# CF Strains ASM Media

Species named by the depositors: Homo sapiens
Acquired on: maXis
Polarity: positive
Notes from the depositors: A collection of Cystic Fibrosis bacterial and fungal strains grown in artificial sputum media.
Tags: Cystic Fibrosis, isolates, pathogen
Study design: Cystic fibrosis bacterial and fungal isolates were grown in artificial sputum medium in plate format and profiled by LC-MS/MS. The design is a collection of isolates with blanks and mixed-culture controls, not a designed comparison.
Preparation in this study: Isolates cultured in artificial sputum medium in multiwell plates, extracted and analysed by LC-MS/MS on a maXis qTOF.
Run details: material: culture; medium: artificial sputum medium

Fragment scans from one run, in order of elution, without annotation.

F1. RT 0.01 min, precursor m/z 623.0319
25-100%: m/z 413.9795,455.9810,475.9921,540.0065,558.0143,623.0294
0-25%: m/z 122.9918,125.9891,127.9908,270.0029,289.9470,309.9471,311.9521,329.9453,331.9611,334.9470,373.9652,391.9800,393.9663,394.9570,414.9846,415.9660,416.9517,477.9890,478.9926,541.0219,621.4124

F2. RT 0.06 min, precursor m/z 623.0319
25-100%: m/z 393.9717,540.0069,623.0298
0-25%: m/z 77.9758,167.9933,208.9984,212.9155,287.9495,289.0001,310.0103,311.9503,312.9256,333.9521,353.9603,354.9409,373.9720,411.9798,413.9779,415.9768,416.9637,455.9823,475.6589,475.9938,477.9886,541.0076,558.0128,582.5598,610.6267

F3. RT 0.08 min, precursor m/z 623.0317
25-100%: m/z 413.9783,415.9792,477.9890,540.0043,623.0348
0-25%: m/z 289.9360,290.9303,311.9496,329.9584,331.9478,351.9680,352.9431,353.9577,354.9355,368.3792,392.0359,393.9704,409.9101,455.9865,457.9849,475.9996,478.9759,480.5541,540.1110,541.0081,558.0173,586.2504,620.1389

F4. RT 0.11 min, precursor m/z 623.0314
25-100%: m/z 477.9893,540.0082,558.0196,623.0315
0-25%: m/z 225.9389,245.9357,266.9261,287.9498,289.9410,291.9279,292.9196,309.9508,311.9477,323.8285,349.9678,350.9559,373.9589,393.9798,413.9755,414.9534,415.9648,455.9961,457.9810,459.8896,475.9898,479.0017,541.0028,559.0182

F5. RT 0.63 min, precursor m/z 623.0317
25-100%: m/z 393.9709,477.9915,540.0045,541.0057,558.0106,623.0315
0-25%: m/z 84.0837,125.9900,204.9732,206.9745,222.9875,265.9202,308.9926,311.9453,328.0129,331.9530,334.9348,349.9681,351.9549,353.9442,373.9659,413.9754,415.9712,455.9820,457.9954,472.2043,475.9901,478.9813

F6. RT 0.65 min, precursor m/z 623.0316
25-100%: m/z 393.9694,477.9947,540.0053,558.0152,623.0323
0-25%: m/z 172.0393,186.9688,206.9677,289.9415,290.9212,291.9361,331.9555,333.9490,346.8012,351.9620,386.9321,392.9693,394.9755,395.9682,413.9774,415.9740,455.9814,475.9907,541.0132,541.9990

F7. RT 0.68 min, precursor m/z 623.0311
25-100%: m/z 455.9865,475.9920,477.9893,540.0074,623.0330
0-25%: m/z 86.0970,125.9918,168.0036,215.8793,250.9766,290.9165,292.9884,331.9517,351.9616,352.9696,354.9409,358.9929,362.0048,373.9657,374.9660,393.9653,413.9860,415.9699,433.9879,456.1031,457.9811,541.0082,558.0146

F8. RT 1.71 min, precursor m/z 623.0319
25-100%: m/z 540.0062,623.0307
0-25%: m/z 105.9875,125.9902,136.8814,162.7959,267.9431,269.9389,289.9388,290.9228,331.9563,332.0170,352.0286,353.9520,393.9703,395.9966,413.9736,415.9650,454.9697,455.9834,475.9929,477.9897,478.9934,541.0056,558.0173,559.0181,585.1188,620.9770

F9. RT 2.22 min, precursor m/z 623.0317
25-100%: m/z 540.0076,558.0125,623.0318
0-25%: m/z 98.8984,186.9648,262.7944,269.9390,288.9530,289.9435,290.9217,311.9401,332.9404,333.9505,351.9555,373.9639,393.9843,411.9673,413.9754,415.9740,451.6813,455.9862,472.0148,472.8054,475.9911,477.9897,541.0010,541.0804,617.7543

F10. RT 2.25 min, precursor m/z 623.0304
25-100%: m/z 457.9876,475.9937,477.9877,540.0024,541.0057,558.0207,623.0312
0-25%: m/z 99.9946,125.9903,225.9086,241.9718,265.9457,267.9821,289.9460,331.9526,351.0223,351.8049,353.9445,371.6900,393.9768,411.9899,413.9679,415.9719,436.9783,455.9908,494.5448,495.9939,540.0774

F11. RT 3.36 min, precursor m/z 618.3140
25-100%: m/z 136.0756,168.0112,185.1306,204.1129,212.0989,215.1408,224.0244,227.1080,263.1362,285.1373,288.0583,290.0253,299.9912,343.1716,352.9357,354.9515,357.1700,394.9536,407.2429,434.1699,455.9886,472.2784,475.9843,478.0025,488.3888,540.0061,541.0240,558.0165

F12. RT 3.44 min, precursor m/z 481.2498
25-100%: m/z 252.1212
0-25%: m/z 86.0988,112.0623,156.0771,184.0692,199.1059,202.0026,211.1504,226.9347,244.9464,245.1549,247.1447,249.9244,253.0800,253.1285,254.1183,255.1048,268.1580,274.1021,281.1368,284.2083,328.1565,331.0436,334.1323,340.2244,353.1598,430.1738,456.2387

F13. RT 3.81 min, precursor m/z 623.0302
25-100%: m/z 120.0813,477.9921,540.0049,558.0220,623.0286
0-25%: m/z 106.9947,168.0084,169.1336,188.0167,212.9140,226.9345,231.0827,247.9344,263.1176,270.9776,287.9507,314.0230,316.8084,349.9764,353.9626,393.9693,395.9610,415.0538,415.9756,425.7813,455.9898,540.0858,541.0045

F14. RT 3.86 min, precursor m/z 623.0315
25-100%: m/z 477.9870,540.0059,558.0148,623.0331
0-25%: m/z 80.9472,132.1027,167.0207,171.0758,198.9039,255.9596,263.1201,268.9855,291.9445,312.2188,351.9600,373.9656,393.9662,413.9750,415.9731,424.2737,455.9866,457.9863,475.1165,475.9951,476.0616,478.9929,541.0037,602.0182

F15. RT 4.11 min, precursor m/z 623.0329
25-100%: m/z 289.9400,290.9257,292.9477,331.9569,372.9949,393.9624,475.9947,477.9933,540.0065,558.0189,623.0316
0-25%: m/z 105.9836,125.9927,127.9864,141.0716,156.0773,170.0583,195.1125,200.0947,246.9819,268.9272,287.9466,311.9528,332.9653,364.7219,413.9770,457.0209,535.8447

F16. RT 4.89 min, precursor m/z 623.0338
25-100%: m/z 289.9426,290.9300,393.9790,475.9847,477.9897,540.0056,558.0131,623.0321
0-25%: m/z 63.9979,123.0138,172.0340,177.0896,186.0135,269.9319,289.3352,291.1064,329.9621,331.9568,346.1312,367.8222,369.1921,391.9727,417.0100,455.9901,475.5329,477.0253,477.1902,540.9982

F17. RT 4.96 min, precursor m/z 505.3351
25-100%: m/z 505.3340
0-25%: m/z 93.0682,129.1017,184.0771,209.1129,216.8380,228.1369,228.9874,237.0526,250.8111,251.1040,264.9481,275.2084,282.1541,293.2840,310.9378,337.1985,339.0774,341.2221,353.0325,356.1318,358.8153,366.8044,377.1248,390.8474,411.4937,457.3089,458.2403

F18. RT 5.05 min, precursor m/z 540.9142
25-100%: m/z 152.9987,200.9544,352.9496,353.9498,354.9446,355.9508,379.0334,380.0379,381.0319,538.9150,540.9158
0-25%: m/z 77.9337,131.0018,154.9915,173.9794,180.0889,202.1079,202.9540,210.0660,226.0615,301.1944,356.9697,382.0346,396.2112,439.0718,443.9349,444.9354,459.9579

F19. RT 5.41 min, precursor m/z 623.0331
25-100%: m/z 540.0034,623.0308
0-25%: m/z 211.1302,252.0186,268.9301,268.9921,289.9407,331.9534,332.9634,351.0152,352.9582,371.9668,377.1484,393.9728,395.9655,415.9716,456.8462,457.9844,462.9807,475.9994,477.9963,478.0677,503.1942,509.7659,528.9687,559.0259,565.0226,587.2563

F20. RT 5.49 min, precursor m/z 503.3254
25-100%: m/z 244.1690,260.1634
0-25%: m/z 105.9979,142.9524,159.0657,162.0589,184.0747,197.0525,203.0749,213.1425,216.8734,234.8667,242.1499,245.1735,246.1755,250.8116,259.9506,261.1655,262.1699,280.8871,301.1390,331.2501,337.9222,339.9716,341.9611,342.1927,417.1185,429.8938

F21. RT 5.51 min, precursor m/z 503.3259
25-100%: m/z 244.1694,260.1640,261.1681
0-25%: m/z 91.0751,128.0313,141.1447,147.0888,147.1346,162.0513,163.0676,166.2125,175.0323,183.0432,185.0739,199.0330,210.2387,214.9019,224.9329,229.0690,242.1527,244.1042,245.1746,246.8480,256.1792,262.1795,263.9593,321.2151,403.2255

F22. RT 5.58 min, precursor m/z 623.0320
25-100%: m/z 477.9895,540.0056,621.4200,623.0322
0-25%: m/z 117.9994,176.1332,226.9676,246.9290,260.1715,274.9272,309.9503,373.9638,393.9714,395.9625,413.9750,415.9737,416.9636,436.9618,455.9823,457.9789,466.2626,474.8652,495.9903,515.9826,540.9947,541.0208,558.0172,609.3710

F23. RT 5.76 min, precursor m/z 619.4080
25-100%: m/z 123.0097,147.0265,243.9464,271.9908,290.9375,353.9907,391.1083,413.9740,421.1484,434.0759,455.9823,466.0967,475.9944,476.0587,477.9886,540.0049,541.0008,558.0204,619.4008
0-25%: m/z 225.0975,265.9531,291.9410,322.8497,351.9646,410.1858,413.1543,414.0073,545.5107

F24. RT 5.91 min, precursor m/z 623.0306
25-100%: m/z 331.9524,455.9860,457.9788,477.9853,540.0029,540.9982,623.0374
0-25%: m/z 191.9626,202.1130,245.1240,261.9479,270.9847,296.9144,306.9274,309.9542,310.0137,331.0005,353.9578,373.9590,386.7325,393.9668,413.9776,414.9615,415.9755,443.1045,522.1879,540.2202,558.0748

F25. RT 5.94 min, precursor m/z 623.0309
25-100%: m/z 477.9939,540.0095,623.0312
0-25%: m/z 125.9976,161.0106,193.0798,212.1572,214.7914,228.9700,230.7390,260.1624,269.9388,281.0774,287.9476,331.9501,349.1635,351.9698,373.9599,381.0154,393.9729,394.9699,416.9606,435.9992,455.9830,475.0437,549.0209,558.0190,559.0667

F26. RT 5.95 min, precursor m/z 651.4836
25-100%: m/z 337.2352
0-25%: m/z 110.0702,135.0760,136.0782,145.0493,155.0064,163.0754,217.1313,319.2199,321.2209,330.1984,337.1447,338.2397,340.3166,341.1973,343.2530,348.0055,391.2179,393.3400,411.1521,430.3436,453.3229,505.1767,517.1583,550.9276,559.1371,577.1416,622.0714

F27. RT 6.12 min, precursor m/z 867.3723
25-100%: m/z 453.1658,454.1698
0-25%: m/z 92.8690,115.0363,132.0069,261.1537,279.2304,402.4315,437.1890,440.2033,453.2456,453.2927,453.3477,453.5539,454.1057,455.1748,455.2204,478.1851,495.8149,522.9374,554.9796,582.8521,587.9310,630.8173,754.0483,757.1028,766.9417,774.9725

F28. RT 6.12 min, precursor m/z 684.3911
25-100%: m/z 270.1854,437.1905
0-25%: m/z 123.1153,145.0467,266.1470,268.1674,269.1715,270.1442,270.2177,271.1873,272.1971,274.2799,286.1756,353.2310,373.2288,410.9823,416.2176,425.8066,438.1904,439.2001,453.1662,529.0557,532.0364,549.4814,554.0106,599.0546,616.6190,642.9473

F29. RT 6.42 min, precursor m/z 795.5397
25-100%: m/z 795.5415
0-25%: m/z 151.0058,161.0105,176.1388,199.1875,213.0005,311.2015,351.1348,366.1051,372.1624,378.1997,437.2078,445.2582,457.0847,571.8148,575.0231,582.9919,611.2313,615.0115,622.3192,642.7917,681.0270,683.3732,695.2365,737.4815,755.0102,777.4877,792.9674

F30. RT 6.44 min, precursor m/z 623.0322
25-100%: m/z 413.9836,477.9886,540.0044,558.0136,621.4189,623.0311
0-25%: m/z 131.9658,140.9606,259.1295,290.9376,307.9486,310.1731,312.1910,322.7704,337.8345,349.9622,353.1339,354.9330,393.7261,393.9727,395.9776,433.9893,475.9919,478.9898,479.9779,487.1248,525.2084,581.0061

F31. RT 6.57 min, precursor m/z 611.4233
25-100%: m/z 298.2163,299.2191,314.2095
0-25%: m/z 133.0596,151.0082,159.0641,163.0499,169.0798,172.0732,211.0986,224.1348,256.2239,277.1683,279.2007,282.2756,296.1934,300.2222,313.2034,315.2113,343.1459,348.1833,371.1696,372.8336,432.7301,440.1971,465.0407,510.2512,569.2932

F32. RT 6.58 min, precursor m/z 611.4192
25-100%: m/z 298.2169,299.2224,314.2107,315.2168
0-25%: m/z 83.0896,133.0987,158.0629,159.0616,214.1277,216.0986,242.2910,246.8671,268.9403,277.8506,296.1982,300.0123,300.2379,300.2898,309.1605,312.1913,312.7816,313.2247,313.2775,314.1577,317.0004,350.9821,357.2065,552.3001

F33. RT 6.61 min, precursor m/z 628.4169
25-100%: m/z 314.2123,315.2171
0-25%: m/z 84.0891,136.0920,164.9234,172.0732,174.9771,184.0744,203.0919,225.9119,226.1211,251.1800,275.1432,292.0024,293.2096,312.1915,316.2149,316.2644,332.3943,353.9076,354.1245,373.2135,392.0357,435.1109,529.3119,551.0343,589.0017,589.0596

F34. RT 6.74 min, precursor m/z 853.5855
25-100%: m/z 175.1316,853.5851
0-25%: m/z 117.0969,118.1011,136.0781,178.9144,181.0585,184.0754,233.1760,234.1805,268.1743,292.2132,416.9766,435.1277,465.3322,625.5067,665.9273,675.9730,722.9671,739.5718,759.0079,794.6249,795.5497,808.0027,810.6526,817.0608,849.6655,852.0544

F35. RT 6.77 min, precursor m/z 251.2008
25-100%: m/z 44.9808,81.0832,98.9755,103.0591,107.0832,113.0239,123.0865,146.9296,147.0694,149.0091,149.0270,150.0665,150.9664,174.8928,175.0592,176.0809,186.0582,186.0892,189.0759,202.8623,206.1057,225.1531,246.1518
0-25%: m/z 170.9171,199.2348

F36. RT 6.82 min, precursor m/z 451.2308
25-100%: m/z 451.2292
0-25%: m/z 122.0632,156.1691,163.1158,201.1617,202.1073,204.1159,220.0938,232.0723,241.1627,244.1601,280.0748,311.1206,313.2807,321.0121,334.8669,339.9863,340.3163,340.8702,343.0390,347.2157,362.0048,362.2280,371.1562,391.2406,395.1631,426.9314,449.3274

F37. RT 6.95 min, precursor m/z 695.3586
25-100%: m/z 525.2296,526.2354,695.3596
0-25%: m/z 83.0870,86.1027,115.0770,120.0803,143.0905,154.9322,184.0733,198.0866,223.1332,233.1082,243.0311,244.9656,251.0480,295.9804,315.1193,320.2294,327.2899,435.2843,527.2350,550.4894,551.5045,551.5625,552.5125,553.4969,578.5084

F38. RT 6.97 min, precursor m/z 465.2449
25-100%: m/z 465.2469
0-25%: m/z 99.9908,113.0452,115.9657,175.1403,218.0755,232.0362,243.1519,246.2209,249.2339,277.1485,301.1634,335.2274,340.7971,351.1460,389.2387,417.3746,427.2603,429.2967,445.1281,452.1089,454.7629,458.1563,459.1312,460.8195

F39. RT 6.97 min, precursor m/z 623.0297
25-100%: m/z 269.9420,413.9786,455.9825,477.9884,540.0029,558.0203,623.0330
0-25%: m/z 84.0254,95.9847,122.0019,222.9579,279.1443,282.2984,290.2153,305.1332,308.9447,309.9543,328.8307,329.2238,369.7694,384.3830,415.9769,416.0396,457.9839,475.9931,539.1676,559.0173,594.4639

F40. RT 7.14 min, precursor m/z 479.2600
25-100%: m/z 479.2608
0-25%: m/z 125.0950,180.9542,182.9518,225.1178,235.1653,242.2845,243.2819,253.0422,261.1410,294.2112,310.3147,313.3828,331.3043,334.1507,343.2208,344.2694,353.1750,367.0982,400.1299,401.1884,415.2166,445.9292,452.1677,456.2135,461.4936,463.3317,477.1946

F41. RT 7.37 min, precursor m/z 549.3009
25-100%: m/z 379.1681
0-25%: m/z 97.9067,104.9918,108.0792,119.0491,135.1220,149.0203,161.1567,177.1188,192.8200,215.1044,219.1040,233.1103,250.1760,253.1411,269.1292,285.2449,288.2003,319.2296,353.1376,378.9420,379.2181,379.2671,380.1738,381.1714,381.1953,382.2771,443.3053

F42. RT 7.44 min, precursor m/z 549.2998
25-100%: m/z 379.1701,380.1784
0-25%: m/z 104.9916,117.1375,121.0661,147.0022,149.0190,149.0919,150.0215,166.0923,186.0924,215.1022,233.1129,243.1674,275.1204,312.8379,319.2163,341.7229,347.1642,349.2377,351.1217,365.9493,377.0833,379.2145,391.1707,411.2770,479.2469,547.5407

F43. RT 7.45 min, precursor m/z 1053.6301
25-100%: m/z 549.2976
0-25%: m/z 245.1336,263.0432,376.3503,377.8017,379.1281,379.1680,380.1623,436.4102,508.2911,513.1833,527.3245,528.3154,549.4122,550.3011,551.3097,567.3411,568.9758,608.2617,640.1939,659.1992,695.4568,707.2331,723.2348,872.5259,1014.9681,1048.6140,1051.3999

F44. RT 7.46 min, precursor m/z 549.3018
25-100%: m/z 379.1709
0-25%: m/z 104.1052,104.9908,121.0660,129.0522,133.0848,163.0296,173.0838,176.9997,184.1287,209.1277,232.9332,233.1110,233.1577,234.1179,253.1529,255.0637,257.0518,305.2233,362.7048,376.3846,380.1706,381.1703,381.2518,415.9947,427.8273,489.1714,549.3002

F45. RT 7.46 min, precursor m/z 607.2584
25-100%: m/z 379.1694,549.2963,550.3081
0-25%: m/z 143.0950,149.0166,157.1270,165.1635,171.1406,215.0185,215.1089,245.1676,248.1710,262.1860,277.2065,284.1616,302.0469,306.9169,310.1842,319.2011,341.0905,343.2231,347.2306,353.1489,380.1706,421.2168,452.1382,604.5359,605.4246

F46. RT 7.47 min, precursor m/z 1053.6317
25-100%: m/z 549.2996,550.3097
0-25%: m/z 138.9030,184.0694,311.8539,341.1970,449.2137,477.2555,527.3329,528.3156,544.3029,549.2300,549.3914,549.9103,551.2973,553.3279,565.2834,607.2493,617.0833,624.9150,725.2134,752.1284,761.1121,765.4067,798.0071,941.5524,990.0247,1012.9922

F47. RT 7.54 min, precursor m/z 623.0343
25-100%: m/z 83.0498,90.9785,288.9503,292.2984,319.2222,323.2673,325.2576,331.9543,333.9549,363.1559,395.9662,427.2523,475.9819,477.9769,540.0078,558.0107,623.0350
0-25%: m/z 102.0568,154.9693,186.9639,191.1786,265.2757,268.9827,374.1977,433.9999,437.9772,492.3294,602.0293

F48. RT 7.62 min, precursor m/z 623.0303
25-100%: m/z 287.9436,323.2518,393.9682,415.9737,475.9838,477.9843,540.0081,558.0204,623.0369
0-25%: m/z 83.0514,183.0350,242.2843,246.9853,261.1215,261.9059,289.9618,314.2135,333.9526,352.9431,354.9477,382.1330,392.0748,455.9882,506.0473,524.3609,619.4438,620.4400,621.3832

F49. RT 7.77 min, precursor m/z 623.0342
25-100%: m/z 233.0213,321.2413,331.9547,351.2540,351.9659,413.9799,415.9695,455.9831,476.0249,477.9944,540.0060,558.0213,620.4370,623.0350
0-25%: m/z 167.0132,222.0416,283.2041,287.0912,296.1614,297.1681,311.9945,323.1563,333.9474,393.9728,479.0291,563.3118,619.4315,620.1044

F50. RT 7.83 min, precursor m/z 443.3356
25-100%: m/z 443.3355
0-25%: m/z 109.1088,135.1060,143.0904,154.9346,163.1109,188.9561,193.9592,201.1252,202.1047,206.0776,222.8867,227.0699,270.1185,277.6949,283.2648,285.2620,300.2882,340.3228,341.3442,342.3292,361.3096,363.2809,369.0512,369.1544,440.4137,441.2031,441.2365

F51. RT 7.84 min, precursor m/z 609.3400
25-100%: m/z 609.3393
0-25%: m/z 81.0690,110.1056,124.9929,149.1307,178.1388,241.9135,245.0338,246.1273,263.1656,277.2146,279.0479,281.1739,283.1941,296.3051,300.0190,308.1580,311.2540,311.2775,322.2671,335.1327,344.2663,367.1136,381.2287,424.2414,436.2563,559.4471,607.3156
